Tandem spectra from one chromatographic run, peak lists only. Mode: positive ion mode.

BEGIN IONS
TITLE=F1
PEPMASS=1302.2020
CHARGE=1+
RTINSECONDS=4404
619.9786 5
636.8872 47
637.8919 100
638.8939 56
664.9298 54
665.8821 82
666.9218 46
757.7190 6
1244.4904 5
1284.5714 10
END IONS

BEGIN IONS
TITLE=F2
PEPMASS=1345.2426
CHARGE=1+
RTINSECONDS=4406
723.9827 26
726.7528 26
742.7915 22
784.4637 21
1162.4841 23
1274.4276 31
1286.5092 27
1309.4137 41
1314.7211 23
1327.4202 100
END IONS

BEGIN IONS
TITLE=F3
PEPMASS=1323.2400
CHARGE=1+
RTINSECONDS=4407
720.9454 10
736.7236 100
762.8250 22
1027.2574 12
1071.5795 8
1246.3231 8
1291.8027 8
1293.0956 10
1304.9622 13
1305.5905 19
END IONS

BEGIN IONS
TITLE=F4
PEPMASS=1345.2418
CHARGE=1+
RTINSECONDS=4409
735.0115 47
736.7437 100
764.8752 67
786.9631 54
816.9441 42
1009.0154 98
1121.0858 46
1215.5813 52
1312.4753 42
1329.4790 93
END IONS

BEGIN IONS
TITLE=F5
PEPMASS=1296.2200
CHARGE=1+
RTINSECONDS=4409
681.1348 50
693.8279 48
735.6766 65
929.8696 44
1035.1840 42
1043.0803 89
1044.0168 82
1220.3229 37
1240.2729 37
1278.4733 100
END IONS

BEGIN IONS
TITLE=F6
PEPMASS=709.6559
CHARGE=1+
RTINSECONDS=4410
369.3586 26
423.4313 26
520.7113 67
521.7358 42
578.8254 30
579.8444 31
604.8276 29
690.7596 34
691.6669 100
692.7720 71
END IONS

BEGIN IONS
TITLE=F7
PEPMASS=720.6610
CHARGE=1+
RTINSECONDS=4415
109.1005 3
184.0726 100
243.8305 2
353.1654 2
356.3845 3
369.3495 3
651.2565 2
END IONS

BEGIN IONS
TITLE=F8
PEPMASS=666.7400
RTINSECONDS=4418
647.9593 100
648.9431 15
END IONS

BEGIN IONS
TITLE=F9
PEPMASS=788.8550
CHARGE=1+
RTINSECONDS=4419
184.0159 82
184.9573 11
284.3278 15
552.7681 12
603.6497 15
730.8594 7
752.8488 6
753.8983 22
770.8599 66
771.9003 100
END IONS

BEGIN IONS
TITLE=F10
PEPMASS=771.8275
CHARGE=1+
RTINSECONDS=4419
505.7329 9
533.7458 10
561.7401 9
575.7380 10
589.8093 11
603.8538 10
630.7756 17
687.9138 11
716.0160 14
753.9474 100
END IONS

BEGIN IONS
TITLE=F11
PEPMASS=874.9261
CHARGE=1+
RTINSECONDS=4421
549.7288 6
551.7854 5
575.6395 100
577.6957 36
601.6533 26
603.7061 52
605.7693 5
840.0389 43
856.9749 20
857.9811 57
END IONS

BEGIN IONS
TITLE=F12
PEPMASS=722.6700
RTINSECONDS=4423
369.4049 44
370.4074 100
371.3872 62
650.6508 3
662.6250 3
663.8827 5
676.6858 3
703.9896 9
704.8556 19
705.7189 40
END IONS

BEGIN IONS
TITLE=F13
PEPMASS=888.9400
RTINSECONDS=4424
589.6808 12
603.6729 7
604.8131 3
605.7323 3
606.8462 4
620.7871 4
854.0128 14
870.4106 5
871.0938 21
872.0289 100
END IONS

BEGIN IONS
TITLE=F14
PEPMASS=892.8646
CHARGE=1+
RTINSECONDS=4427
106.1036 4
173.0954 23
201.1265 100
202.1303 21
219.1375 8
243.1717 4
350.3075 4
593.6943 4
634.0047 3
877.4296 4
END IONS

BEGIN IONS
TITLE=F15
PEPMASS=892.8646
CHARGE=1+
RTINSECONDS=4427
201.0719 31
537.6873 14
565.6592 23
591.6512 42
593.6705 40
605.5834 21
619.6899 34
858.1543 31
875.1354 100
876.1163 69
END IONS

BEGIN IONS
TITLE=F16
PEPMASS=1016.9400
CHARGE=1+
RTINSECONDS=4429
604.7009 41
605.6932 37
660.7756 19
661.7625 22
688.7828 35
689.8103 40
715.8762 22
716.8417 80
717.8199 100
1000.0663 63
END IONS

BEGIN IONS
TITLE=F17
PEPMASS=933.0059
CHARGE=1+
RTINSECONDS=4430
549.5392 22
577.6306 38
605.6578 64
631.6998 66
633.6937 100
659.7397 43
661.7316 21
898.0814 30
915.2454 22
916.0497 69
END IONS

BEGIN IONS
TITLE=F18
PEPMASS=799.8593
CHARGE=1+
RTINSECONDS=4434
505.6003 10
547.5776 12
603.7688 12
617.7869 11
645.9101 15
668.8678 11
673.9170 12
715.9094 10
729.9407 12
781.9373 100
END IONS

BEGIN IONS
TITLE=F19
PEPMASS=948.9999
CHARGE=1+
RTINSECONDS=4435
549.7215 35
592.7704 40
647.7155 91
649.7948 90
675.7946 90
677.7567 100
914.1146 33
930.4775 31
931.2216 78
932.0558 38
END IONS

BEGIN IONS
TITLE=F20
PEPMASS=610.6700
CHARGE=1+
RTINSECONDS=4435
296.3305 57
297.3339 62
301.3289 8
352.3931 46
353.3965 71
354.3994 10
357.3910 8
591.6622 74
592.6656 19
610.6768 100
END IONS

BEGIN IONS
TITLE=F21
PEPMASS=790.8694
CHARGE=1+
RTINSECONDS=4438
184.1487 4
534.6785 18
535.8086 9
592.8441 51
605.6848 65
746.9685 3
756.0060 6
772.9508 64
773.9694 100
END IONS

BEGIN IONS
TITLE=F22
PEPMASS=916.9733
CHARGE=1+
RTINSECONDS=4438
323.3412 6
592.7625 3
594.7161 8
650.8545 5
843.0887 3
864.0031 11
882.0352 100
898.0060 3
899.0312 16
900.0511 34
END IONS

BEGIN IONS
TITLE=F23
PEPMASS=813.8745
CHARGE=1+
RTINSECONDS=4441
184.0923 32
575.7129 13
603.8411 13
631.8911 13
645.8958 14
673.8528 15
687.9530 13
743.9208 16
757.9609 18
795.9675 100
END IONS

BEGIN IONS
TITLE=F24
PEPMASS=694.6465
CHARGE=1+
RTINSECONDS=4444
369.4072 42
456.5356 100
632.8503 4
634.6769 5
636.6067 6
648.9757 4
659.7533 4
675.9510 18
676.8330 39
677.7909 29
END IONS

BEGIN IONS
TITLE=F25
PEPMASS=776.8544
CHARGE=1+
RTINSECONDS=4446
272.3077 5
300.3305 13
594.7758 2
718.6837 2
758.3639 6
759.1473 27
759.9537 100
760.8199 2
END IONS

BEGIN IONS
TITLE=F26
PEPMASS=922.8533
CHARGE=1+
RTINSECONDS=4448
537.7107 29
623.6323 67
649.7321 100
651.6440 76
663.8503 42
677.7065 37
806.1453 27
904.3564 38
905.1478 99
906.0222 36
END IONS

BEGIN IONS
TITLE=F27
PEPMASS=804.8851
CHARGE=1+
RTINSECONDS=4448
268.2989 2
272.2940 8
282.3147 13
296.3301 29
300.3250 100
328.3563 6
356.3873 4
786.8754 8
804.8874 50
END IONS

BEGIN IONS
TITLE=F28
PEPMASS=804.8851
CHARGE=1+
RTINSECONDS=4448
282.3450 6
300.3558 100
301.0898 5
328.4051 6
787.0470 76
788.0022 12
END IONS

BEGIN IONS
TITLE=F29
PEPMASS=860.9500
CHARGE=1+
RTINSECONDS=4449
356.3782 3
548.6926 7
561.6315 4
576.7571 6
577.7491 5
604.7048 5
605.8073 4
801.0364 5
842.9941 70
843.9996 100
END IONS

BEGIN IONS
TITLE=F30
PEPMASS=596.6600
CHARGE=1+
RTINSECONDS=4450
213.0536 3
276.9354 3
289.0630 3
340.3858 3
356.3882 36
357.3910 100
358.3940 67
577.6511 4
578.5788 3
579.3140 3
END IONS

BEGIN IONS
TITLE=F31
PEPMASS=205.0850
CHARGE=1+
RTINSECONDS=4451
94.9234 12
105.0967 17
109.1258 21
135.1390 36
145.1820 12
149.0854 100
159.0869 11
163.1183 54
177.1322 11
188.1147 30
END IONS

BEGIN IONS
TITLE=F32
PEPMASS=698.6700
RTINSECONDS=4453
331.3681 32
364.2970 31
369.4238 70
370.3896 70
371.3491 54
567.8254 26
580.7625 24
581.7574 86
680.7243 100
681.7364 64
END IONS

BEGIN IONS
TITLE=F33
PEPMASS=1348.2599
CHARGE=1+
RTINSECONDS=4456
736.7019 20
764.8060 25
1273.5087 36
1282.2849 25
1289.2954 57
1290.5033 25
1313.7864 21
1319.5598 27
1330.9037 68
1331.6616 100
END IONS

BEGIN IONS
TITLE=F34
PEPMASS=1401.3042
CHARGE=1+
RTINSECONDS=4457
970.5050 22
1005.9388 31
1173.5002 29
1232.8835 23
1299.7849 23
1342.7012 22
1366.5701 22
1370.8091 22
1383.9657 57
1384.7452 100
END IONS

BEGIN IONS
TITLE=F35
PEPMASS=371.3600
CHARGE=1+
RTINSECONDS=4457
204.2249 57
244.2159 100
245.2000 91
258.2452 74
259.2169 76
260.2558 56
261.3057 65
288.3226 58
289.3147 64
329.0583 71
END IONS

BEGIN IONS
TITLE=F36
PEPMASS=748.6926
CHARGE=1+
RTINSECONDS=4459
163.2085 7
167.8905 7
184.0724 100
185.0759 18
186.0776 8
211.1807 7
366.3463 7
470.9104 7
539.0358 7
675.3726 7
END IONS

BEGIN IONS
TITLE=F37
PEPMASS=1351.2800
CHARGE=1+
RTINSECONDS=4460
736.8761 43
764.7610 77
790.8068 68
1290.5790 29
1293.2494 56
1300.2899 29
1305.6686 24
1306.9352 25
1332.4386 43
1333.5454 100
END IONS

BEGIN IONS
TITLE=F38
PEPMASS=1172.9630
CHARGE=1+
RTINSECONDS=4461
668.5215 13
804.8900 10
919.7399 46
920.7412 100
921.5548 12
1113.2246 11
1117.2039 19
1143.1149 15
1155.2776 48
1156.2761 17
END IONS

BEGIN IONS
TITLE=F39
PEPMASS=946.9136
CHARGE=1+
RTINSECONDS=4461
563.6628 26
591.7542 17
645.7028 18
647.6852 36
673.8475 53
884.1361 25
912.2133 17
928.2128 18
929.1278 40
930.0455 100
END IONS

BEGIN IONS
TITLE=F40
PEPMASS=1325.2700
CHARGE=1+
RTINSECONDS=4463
736.8250 37
738.7090 32
764.9095 87
765.8866 33
972.1799 33
1265.4478 100
1267.6454 50
1295.2386 75
1307.4901 56
1308.1721 47
END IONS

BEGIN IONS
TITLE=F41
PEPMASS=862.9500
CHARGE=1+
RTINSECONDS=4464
520.7441 5
563.6299 13
577.6879 15
590.9259 5
591.7955 10
774.9648 5
802.8474 7
844.2389 28
845.3159 61
846.0763 100
END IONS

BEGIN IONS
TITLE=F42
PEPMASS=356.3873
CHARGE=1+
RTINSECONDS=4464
103.0838 3
177.0727 3
257.1435 2
295.2777 2
296.2640 4
298.3154 3
338.3964 100
339.3008 27
END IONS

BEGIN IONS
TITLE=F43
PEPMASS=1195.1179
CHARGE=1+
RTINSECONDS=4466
341.3759 10
529.2166 10
819.0872 10
1078.5238 12
1118.2122 12
1136.6066 31
1138.1479 14
1150.6613 13
1178.3459 100
1179.4749 60
END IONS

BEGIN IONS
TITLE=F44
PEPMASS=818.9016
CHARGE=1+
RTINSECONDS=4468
521.4073 5
534.7000 5
547.5400 9
549.5925 7
562.7328 8
575.6840 4
633.5825 17
773.0541 8
800.9631 63
801.9525 100
END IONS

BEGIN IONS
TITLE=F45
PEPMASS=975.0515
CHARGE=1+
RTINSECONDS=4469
577.7368 4
651.9074 8
675.7319 31
701.8545 10
922.1331 20
939.3831 8
940.1271 78
956.2047 9
957.2318 33
958.1064 100
END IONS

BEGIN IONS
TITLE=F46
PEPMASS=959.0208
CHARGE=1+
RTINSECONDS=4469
575.6515 4
603.6584 6
631.6977 6
659.7209 17
687.8053 6
906.0945 12
923.1862 5
924.1218 100
941.1475 13
942.1045 41
END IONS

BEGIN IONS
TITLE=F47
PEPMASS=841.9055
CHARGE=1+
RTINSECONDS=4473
184.1216 14
547.7383 11
617.7817 10
645.8048 11
673.9357 10
687.8961 11
715.8990 11
758.0391 14
772.0360 10
824.0500 100
END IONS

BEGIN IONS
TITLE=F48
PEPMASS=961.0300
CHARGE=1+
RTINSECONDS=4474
577.7111 23
605.6605 10
633.7230 9
659.7160 7
661.7527 38
687.7780 20
689.7891 9
908.1504 8
926.1108 86
943.9622 100
END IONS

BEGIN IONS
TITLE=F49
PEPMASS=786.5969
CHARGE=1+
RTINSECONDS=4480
184.0885 100
522.4233 2
726.5039 2
728.7893 6
767.9180 9
768.8657 16
769.7115 3
END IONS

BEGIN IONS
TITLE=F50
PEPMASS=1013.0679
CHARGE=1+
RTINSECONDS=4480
630.7682 8
688.9656 9
714.8785 19
716.8440 10
953.9595 19
958.1421 10
978.1715 11
979.2063 21
996.1816 100
997.2158 79
END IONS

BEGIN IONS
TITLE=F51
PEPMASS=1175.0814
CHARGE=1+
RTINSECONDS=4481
875.9926 12
893.1357 16
922.7505 85
1102.9576 11
1114.9650 11
1119.3264 18
1129.2772 12
1147.5432 12
1157.4005 100
1158.3730 11
END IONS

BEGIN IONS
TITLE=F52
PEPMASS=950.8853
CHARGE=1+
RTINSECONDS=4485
551.7123 23
649.7498 31
651.7531 100
663.7382 9
677.7628 64
691.8190 10
891.1974 11
932.0706 14
933.0458 28
934.0116 37
END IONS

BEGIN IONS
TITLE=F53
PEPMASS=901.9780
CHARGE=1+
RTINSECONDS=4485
575.6516 4
577.6149 6
601.6428 5
603.5858 100
605.6703 6
629.6156 7
631.7057 4
867.9800 4
885.2869 13
886.0126 41
END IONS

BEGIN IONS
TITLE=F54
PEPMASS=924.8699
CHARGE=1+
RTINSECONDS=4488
601.7003 14
603.6754 18
625.7262 32
651.8434 43
852.2705 11
866.0455 11
867.0260 15
906.1700 42
907.1055 100
908.0981 41
END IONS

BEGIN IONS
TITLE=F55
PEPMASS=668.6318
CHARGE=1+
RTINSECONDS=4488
352.3921 27
353.3962 86
354.3989 100
355.4026 42
357.3913 10
358.3956 11
394.8425 11
525.7870 10
649.7300 82
650.7353 12
END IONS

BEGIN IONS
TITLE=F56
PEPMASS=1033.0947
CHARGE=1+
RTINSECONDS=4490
731.8522 18
732.8850 14
733.9023 18
968.2418 21
977.2974 14
984.1154 26
998.2080 28
1000.0532 76
1015.2040 100
1016.1451 50
END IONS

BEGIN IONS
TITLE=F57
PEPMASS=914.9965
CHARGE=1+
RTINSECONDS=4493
615.6650 6
817.0343 11
831.0985 7
856.9585 19
859.0503 11
873.0148 8
879.1417 8
880.1072 47
897.0269 96
898.0924 100
END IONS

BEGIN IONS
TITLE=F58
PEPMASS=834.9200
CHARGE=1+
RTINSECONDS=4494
272.2940 33
273.2973 27
296.3302 27
300.3249 87
301.3284 74
328.3565 29
329.3596 37
356.3875 28
357.3907 34
834.9296 100
END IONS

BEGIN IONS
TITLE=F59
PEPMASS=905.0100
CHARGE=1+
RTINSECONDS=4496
577.6272 17
579.6730 5
603.6794 50
604.6511 16
605.6815 100
631.6943 16
648.7036 4
886.2356 6
887.3146 16
888.0588 48
END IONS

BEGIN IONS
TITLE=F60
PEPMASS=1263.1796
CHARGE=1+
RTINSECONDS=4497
327.3683 6
577.7577 8
850.0311 5
880.0022 8
1008.5662 9
1164.6525 9
1233.2122 9
1244.6062 6
1245.3485 14
1246.4465 100
END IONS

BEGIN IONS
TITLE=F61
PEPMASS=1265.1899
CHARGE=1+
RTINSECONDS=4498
321.2772 7
680.8090 7
1067.4692 10
1098.3492 8
1166.3092 8
1204.8746 24
1222.7395 8
1229.4408 12
1247.4698 32
1248.4143 100
END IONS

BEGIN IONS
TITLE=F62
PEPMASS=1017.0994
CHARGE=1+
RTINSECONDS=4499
577.6611 26
603.7167 19
605.6735 30
715.8080 20
717.8777 66
743.9144 26
964.1711 19
982.2374 29
999.2775 100
1000.2760 81
END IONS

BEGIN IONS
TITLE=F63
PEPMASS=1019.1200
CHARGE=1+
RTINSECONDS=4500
551.6099 18
605.6403 32
633.7423 16
717.9119 47
719.8987 24
745.8301 53
773.9143 15
983.3741 11
1001.1849 100
1002.1177 11
END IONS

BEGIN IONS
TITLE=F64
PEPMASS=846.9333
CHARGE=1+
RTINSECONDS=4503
184.0727 4
296.3302 6
352.3925 3
534.5959 19
562.6284 3
576.6439 3
590.6585 35
594.6524 4
828.9227 17
846.9344 100
END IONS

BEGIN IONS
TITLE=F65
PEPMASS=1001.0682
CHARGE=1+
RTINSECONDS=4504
184.0738 100
223.0586 62
411.1624 55
469.5474 71
493.2662 55
538.5967 84
638.3423 56
774.0142 57
858.2793 81
889.0579 56
END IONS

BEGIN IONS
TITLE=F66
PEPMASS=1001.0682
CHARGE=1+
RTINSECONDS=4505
538.7762 8
927.2322 14
940.9264 10
941.9062 5
948.3052 11
965.6246 16
966.2463 100
983.1851 59
984.1704 48
984.9222 6
END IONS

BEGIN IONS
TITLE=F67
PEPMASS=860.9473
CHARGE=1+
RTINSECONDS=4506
184.0724 17
282.3174 4
300.3245 42
338.3748 5
343.1823 3
352.3859 3
356.3873 29
601.2687 3
711.8805 3
860.9464 100
END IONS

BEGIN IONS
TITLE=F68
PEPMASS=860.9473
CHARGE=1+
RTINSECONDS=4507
300.3590 17
356.3842 17
357.3772 3
561.6256 5
592.6632 3
675.7369 4
800.8800 4
842.0265 5
843.1187 45
844.0441 100
END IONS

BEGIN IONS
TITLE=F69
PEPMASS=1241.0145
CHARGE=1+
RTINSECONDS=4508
666.7190 4
680.7574 18
1049.3237 4
1085.3296 4
1181.3274 10
1183.6416 4
1195.2262 7
1222.6273 19
1223.2888 100
1224.2755 5
END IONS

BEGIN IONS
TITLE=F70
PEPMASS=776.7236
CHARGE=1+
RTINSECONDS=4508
184.0725 100
188.8550 7
270.3143 20
272.2944 21
300.3243 36
313.3632 7
373.9433 7
379.8344 8
510.2096 7
699.3901 8
END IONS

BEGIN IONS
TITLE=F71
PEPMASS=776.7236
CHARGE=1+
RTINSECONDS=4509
369.3923 100
520.5776 8
591.6355 8
635.7334 8
716.8954 8
718.6093 17
733.6495 14
757.9843 8
758.9512 54
759.9028 73
END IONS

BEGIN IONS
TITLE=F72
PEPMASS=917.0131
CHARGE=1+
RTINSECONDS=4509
95.0852 6
97.1010 5
109.1012 6
111.1161 3
123.1167 5
140.1434 3
300.3247 4
356.3910 3
898.9890 4
917.0094 100
END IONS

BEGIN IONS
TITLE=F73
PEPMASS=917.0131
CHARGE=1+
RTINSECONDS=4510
577.7081 5
594.8578 5
617.7046 5
856.9846 10
859.0007 5
882.1100 16
885.0529 5
898.5088 16
899.3856 62
900.1411 100
END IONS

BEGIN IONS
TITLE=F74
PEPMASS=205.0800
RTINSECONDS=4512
104.1246 13
109.0855 12
121.0870 18
135.1413 26
145.0256 16
147.0437 19
148.1308 33
149.1007 100
161.1820 16
163.1146 56
END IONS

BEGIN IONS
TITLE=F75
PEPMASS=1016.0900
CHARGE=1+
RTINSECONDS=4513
603.7086 16
604.6844 34
688.7682 20
715.7579 20
716.8485 63
956.2532 22
963.2983 16
981.2634 30
998.1045 74
999.1375 100
END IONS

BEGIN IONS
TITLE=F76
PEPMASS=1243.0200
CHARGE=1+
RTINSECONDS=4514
255.2490 10
666.4265 13
856.7065 9
875.9116 14
931.3027 14
1180.2809 14
1182.5216 12
1208.5616 10
1224.5725 24
1225.3470 100
END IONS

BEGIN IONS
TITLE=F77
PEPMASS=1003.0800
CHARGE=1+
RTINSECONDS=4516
647.9017 6
703.8889 9
929.1809 12
943.7913 13
950.3289 15
967.2925 9
968.2668 74
984.3040 6
985.4062 63
986.2133 100
END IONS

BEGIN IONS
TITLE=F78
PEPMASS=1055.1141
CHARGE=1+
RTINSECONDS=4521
95.0851 70
113.1507 61
177.2160 62
184.0736 100
196.9979 66
219.9271 69
318.1292 65
343.3676 66
442.5103 70
651.5339 72
END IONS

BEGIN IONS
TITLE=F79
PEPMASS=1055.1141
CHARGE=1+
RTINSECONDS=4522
803.7452 22
953.7415 10
998.1182 11
1000.1381 9
1010.3912 11
1020.1399 10
1021.1115 7
1024.1461 9
1038.2657 100
1039.1537 23
END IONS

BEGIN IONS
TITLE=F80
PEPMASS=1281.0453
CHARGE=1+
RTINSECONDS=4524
694.7380 100
695.7843 77
777.6621 28
1027.8851 36
1029.8982 44
1069.9713 19
1086.0955 24
1226.1495 31
1263.8397 53
1264.5184 63
END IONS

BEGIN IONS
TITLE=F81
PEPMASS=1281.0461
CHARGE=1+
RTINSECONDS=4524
694.7114 100
1025.6061 26
1026.8849 24
1027.9287 35
1028.8451 46
1192.7483 30
1221.4728 62
1262.7131 62
1263.5040 84
1264.6527 20
END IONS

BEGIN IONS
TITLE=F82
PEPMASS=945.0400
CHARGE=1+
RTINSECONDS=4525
97.1008 19
111.1160 18
121.1063 7
137.1309 6
284.8697 7
300.3249 6
378.8846 6
479.7268 7
900.4905 7
945.0336 100
END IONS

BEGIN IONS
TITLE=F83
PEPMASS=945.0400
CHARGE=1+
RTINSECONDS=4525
645.7426 4
783.8434 4
886.3268 6
887.2324 8
909.1361 5
910.2118 11
926.5146 19
927.2592 45
928.1028 100
928.9720 4
END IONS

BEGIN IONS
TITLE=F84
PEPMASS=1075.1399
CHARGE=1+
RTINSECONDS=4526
662.7511 18
690.8472 19
775.1428 21
775.9183 18
997.9542 46
1010.2355 27
1027.9862 100
1040.2764 26
1057.0525 55
1058.0338 38
END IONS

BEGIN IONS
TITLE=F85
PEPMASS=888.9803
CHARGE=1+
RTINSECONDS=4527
95.0863 2
176.9112 2
184.0724 8
300.3247 5
338.3759 5
356.3852 4
365.9798 2
828.9086 2
870.9442 3
888.9814 100
END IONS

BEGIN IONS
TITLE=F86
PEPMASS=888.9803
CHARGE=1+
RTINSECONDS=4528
589.5887 12
603.7272 7
604.7645 7
801.5537 9
802.6851 7
828.9213 6
854.1327 10
870.3531 7
871.0476 44
872.0189 100
END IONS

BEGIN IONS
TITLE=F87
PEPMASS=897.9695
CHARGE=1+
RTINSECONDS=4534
631.8125 11
659.8154 10
687.8734 8
702.0076 8
799.9924 8
814.0338 16
828.1136 11
842.1483 10
880.0878 100
880.9580 9
END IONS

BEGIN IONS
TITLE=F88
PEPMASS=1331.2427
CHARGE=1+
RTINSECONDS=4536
463.8094 7
545.7347 5
597.9608 5
682.1813 5
721.8715 7
824.4500 6
915.1796 6
1159.4512 12
1314.5709 9
1315.4594 100
END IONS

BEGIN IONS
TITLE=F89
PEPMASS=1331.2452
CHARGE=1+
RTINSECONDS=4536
545.7487 6
611.7355 6
665.8567 6
767.9983 5
823.8235 7
1022.1354 7
1232.5144 7
1254.9792 8
1314.5306 100
1315.2659 8
END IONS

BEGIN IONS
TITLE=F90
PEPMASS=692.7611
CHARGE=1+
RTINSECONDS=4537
300.3415 8
328.3600 100
329.1719 6
352.4239 7
356.4130 11
370.4392 16
412.4929 7
538.7127 19
674.9034 54
675.9104 30
END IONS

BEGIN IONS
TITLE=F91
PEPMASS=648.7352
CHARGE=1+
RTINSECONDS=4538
340.3932 1
648.7363 100
END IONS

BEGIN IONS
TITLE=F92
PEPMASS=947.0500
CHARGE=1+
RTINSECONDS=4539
645.8241 3
647.7999 6
886.9901 6
887.9612 5
888.8794 3
912.1639 3
928.1050 6
929.0055 24
930.0554 100
END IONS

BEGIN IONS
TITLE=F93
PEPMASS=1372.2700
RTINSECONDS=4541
921.7699 38
977.0277 24
1009.3439 32
1139.3961 26
1315.8457 25
1316.5952 29
1325.9906 32
1328.4957 32
1338.6647 31
1354.7479 100
END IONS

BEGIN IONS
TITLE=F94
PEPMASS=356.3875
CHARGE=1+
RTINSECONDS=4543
296.3390 4
338.4089 100
339.2926 14
END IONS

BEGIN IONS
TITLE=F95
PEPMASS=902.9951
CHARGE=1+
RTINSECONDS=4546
577.7130 8
590.7825 18
591.7866 8
603.6599 99
604.4624 6
605.7324 9
629.7034 6
646.9246 8
885.2092 57
886.1318 100
END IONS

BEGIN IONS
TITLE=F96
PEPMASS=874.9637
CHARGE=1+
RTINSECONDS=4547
549.7744 6
575.5845 95
577.6157 34
601.6793 26
603.6401 65
618.7872 8
629.7140 7
689.7944 13
857.0747 43
858.0428 100
END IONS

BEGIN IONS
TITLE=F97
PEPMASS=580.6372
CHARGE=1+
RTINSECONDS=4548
268.2859 7
296.3506 17
300.3688 6
312.3007 6
324.3904 17
562.7396 100
563.7230 52
END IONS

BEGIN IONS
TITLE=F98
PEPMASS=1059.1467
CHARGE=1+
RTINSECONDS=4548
124.9992 12
184.0726 100
249.2851 5
312.3695 5
354.6858 5
398.4519 5
406.1112 5
417.3485 5
999.4012 5
1008.6183 5
END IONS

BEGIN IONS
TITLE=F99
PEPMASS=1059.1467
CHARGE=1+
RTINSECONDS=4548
802.8655 9
806.9259 12
982.9321 9
985.4032 8
1000.4669 10
1006.3785 30
1024.3062 51
1025.3917 10
1041.3589 100
1042.3481 74
END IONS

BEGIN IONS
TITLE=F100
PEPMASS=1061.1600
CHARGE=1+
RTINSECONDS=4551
184.0728 100
185.0760 8
206.1666 6
266.1160 7
385.7683 7
392.2873 6
433.1220 6
920.8687 7
985.7368 6
1016.1172 6
END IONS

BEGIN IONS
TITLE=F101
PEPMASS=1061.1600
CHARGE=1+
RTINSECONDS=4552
759.8835 5
976.8772 6
1001.2704 6
1006.2393 7
1008.5743 4
1025.4983 7
1026.3475 14
1042.6675 10
1043.3289 100
1044.3312 20
END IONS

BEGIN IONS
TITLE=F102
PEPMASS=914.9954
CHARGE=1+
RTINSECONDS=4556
855.0481 11
856.7971 11
871.4462 7
880.1221 19
885.4111 6
897.1846 61
898.1324 100
END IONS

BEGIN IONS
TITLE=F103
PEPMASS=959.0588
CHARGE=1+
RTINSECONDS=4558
631.7933 8
659.7345 22
661.8235 6
687.8874 9
900.6139 7
923.4105 7
924.1843 15
940.5598 20
941.4099 48
942.1781 100
END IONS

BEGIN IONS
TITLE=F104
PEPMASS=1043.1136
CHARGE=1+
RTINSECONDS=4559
687.8793 7
715.7985 6
743.8849 8
969.3673 5
983.0470 9
987.2761 5
990.3096 11
1008.1884 100
1025.2257 43
1026.1963 43
END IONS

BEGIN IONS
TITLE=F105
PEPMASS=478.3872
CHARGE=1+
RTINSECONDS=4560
337.3612 15
401.4759 8
418.4055 25
419.3330 12
420.2322 17
421.2334 10
436.0050 8
443.4933 10
460.4536 100
461.4118 67
END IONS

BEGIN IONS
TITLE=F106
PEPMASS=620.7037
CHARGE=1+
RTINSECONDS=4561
602.7175 100
END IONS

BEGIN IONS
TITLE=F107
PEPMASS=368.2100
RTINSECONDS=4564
132.1380 100
END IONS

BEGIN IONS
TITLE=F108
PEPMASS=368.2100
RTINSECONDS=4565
132.0923 100
132.9198 4
296.1661 2
308.3614 2
310.1765 4
350.3995 16
351.3896 9
END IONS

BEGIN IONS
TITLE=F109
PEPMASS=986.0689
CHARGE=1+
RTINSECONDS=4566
603.6156 21
687.7540 39
715.7773 10
926.9700 8
927.9277 7
929.0248 7
952.2802 8
968.3053 14
969.3087 56
970.1382 100
END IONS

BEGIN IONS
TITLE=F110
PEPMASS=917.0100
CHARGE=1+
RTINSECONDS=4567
592.7496 5
617.6395 7
843.2736 4
856.8174 7
857.9285 6
871.2286 4
881.9194 11
885.1135 5
899.0623 51
900.0911 100
END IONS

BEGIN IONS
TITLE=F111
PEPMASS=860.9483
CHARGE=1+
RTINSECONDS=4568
184.0727 1
282.3147 3
296.3301 6
300.3250 27
328.3563 2
338.3768 2
352.3924 3
356.3876 15
842.9389 4
860.9488 100
END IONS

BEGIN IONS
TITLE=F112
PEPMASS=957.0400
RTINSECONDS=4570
575.7124 6
655.6931 7
657.7324 11
859.0500 6
898.9598 6
921.3409 8
922.2094 15
938.3939 11
939.3584 58
940.1804 100
END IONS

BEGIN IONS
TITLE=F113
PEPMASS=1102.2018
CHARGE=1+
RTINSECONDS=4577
517.7535 11
599.7284 17
778.9889 17
783.4526 16
971.1080 12
1044.2572 10
1058.4276 12
1071.7378 10
1085.2942 100
1086.8523 13
END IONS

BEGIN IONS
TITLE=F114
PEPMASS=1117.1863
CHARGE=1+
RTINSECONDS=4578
557.6769 16
783.7704 40
1000.9634 17
1005.0977 17
1057.2208 17
1064.3507 35
1071.7333 21
1082.2134 29
1099.3064 100
1100.2552 75
END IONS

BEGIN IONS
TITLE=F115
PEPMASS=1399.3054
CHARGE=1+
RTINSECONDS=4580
433.7032 7
858.1851 6
1013.4799 6
1023.1605 10
1095.3021 5
1158.9923 16
1191.3995 5
1205.2759 5
1382.6836 7
1383.5138 100
END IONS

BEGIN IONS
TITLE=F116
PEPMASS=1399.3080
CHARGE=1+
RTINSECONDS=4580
367.4509 5
463.5607 4
473.6596 4
849.8699 6
864.2281 4
942.2747 4
1122.1691 4
1226.3289 9
1286.4349 8
1382.4629 100
END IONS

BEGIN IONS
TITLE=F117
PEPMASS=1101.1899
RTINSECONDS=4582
577.7578 23
800.1339 15
802.0270 38
828.0220 18
1041.0989 26
1043.0590 10
1048.4337 26
1066.5029 56
1083.3481 77
1084.2765 100
END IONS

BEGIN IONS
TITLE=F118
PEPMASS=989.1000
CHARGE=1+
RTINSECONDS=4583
577.6762 5
603.6865 3
687.8524 6
689.8098 18
715.8400 4
930.5750 4
953.3740 5
970.5122 11
971.9824 100
972.9717 3
END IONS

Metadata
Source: Homo sapiens
Instrument: LTQ Orbitrap Velos
Treatment: icMERS-CoV infection
Method: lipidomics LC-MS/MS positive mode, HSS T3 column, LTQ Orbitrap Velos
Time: 24 h
Material: primary human airway epithelial cells
Project: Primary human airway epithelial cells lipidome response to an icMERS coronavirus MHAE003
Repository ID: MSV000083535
